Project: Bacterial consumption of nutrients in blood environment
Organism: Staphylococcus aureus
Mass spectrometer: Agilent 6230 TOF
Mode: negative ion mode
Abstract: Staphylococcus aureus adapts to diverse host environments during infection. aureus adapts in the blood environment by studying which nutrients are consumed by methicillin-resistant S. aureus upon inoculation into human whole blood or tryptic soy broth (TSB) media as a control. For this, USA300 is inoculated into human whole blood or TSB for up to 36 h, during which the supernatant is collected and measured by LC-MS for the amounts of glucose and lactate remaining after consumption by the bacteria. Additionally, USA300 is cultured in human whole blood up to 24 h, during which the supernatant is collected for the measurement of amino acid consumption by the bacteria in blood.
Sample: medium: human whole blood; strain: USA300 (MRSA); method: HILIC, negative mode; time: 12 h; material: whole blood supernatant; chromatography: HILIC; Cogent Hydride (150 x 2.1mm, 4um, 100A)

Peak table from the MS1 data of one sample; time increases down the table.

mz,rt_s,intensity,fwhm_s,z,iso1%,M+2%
456.879,1052,6.5e3,9,-,-,-
145.047,1052,6.3e3,126,-,-,-
466.868,1053,7.3e3,8,-,-,-
502.848,1053,6.1e3,30,-,-,-
470.866,1055,7.5e3,33,-,-,-
318.933,1056,7.2e3,8,-,-,-
489.885,1056,6.3e3,72,-,-,-
582.847,1056,6.2e3,19,-,-,-
116.958,1056,6.0e3,8,-,-,-
362.882,1057,1.5e4,16,-,-,-
111.862,1057,1.1e4,10,-,-,-
289.940,1057,9.7e3,42,-,-,-
338.902,1057,7.7e3,101,-,-,-
284.939,1060,8.8e3,21,-,-,-
205.960,1060,7.8e3,68,-,-,-
498.845,1061,6.1e3,19,-,-,-
456.871,1062,7.1e3,24,-,-,-
466.878,1062,6.9e3,5,-,-,-
362.887,1063,1.6e4,18,-,-,-
168.981,1063,9.3e3,180,-,-,-
532.833,1063,8.1e3,137,-,-,-
436.878,1063,7.4e3,30,-,-,-
470.871,1063,6.7e3,10,-,-,-
482.853,1063,6.1e3,26,-,-,-
454.862,1064,6.9e3,8,-,-,-
209.970,1065,1.9e4,9,-,-,-
209.933,1065,1.7e4,9,-,-,-
398.902,1065,8.1e3,154,-,-,-
456.878,1065,6.6e3,6,-,-,-
498.836,1065,6.1e3,7,-,-,-
206.962,1066,6.8e3,19,-,-,-
422.858,1067,7.0e3,40,-,-,-
198.963,1068,8.1e3,35,-,-,-
299.934,1068,6.3e3,185,-,-,-
446.877,1069,6.5e3,8,-,-,-
217.016,1069,6.0e3,7,-,-,-
362.882,1070,1.5e4,14,-,-,-
90.137,1070,1.4e4,6,-,-,-
175.964,1070,7.1e3,12,-,-,-
530.827,1070,6.2e3,13,-,-,-
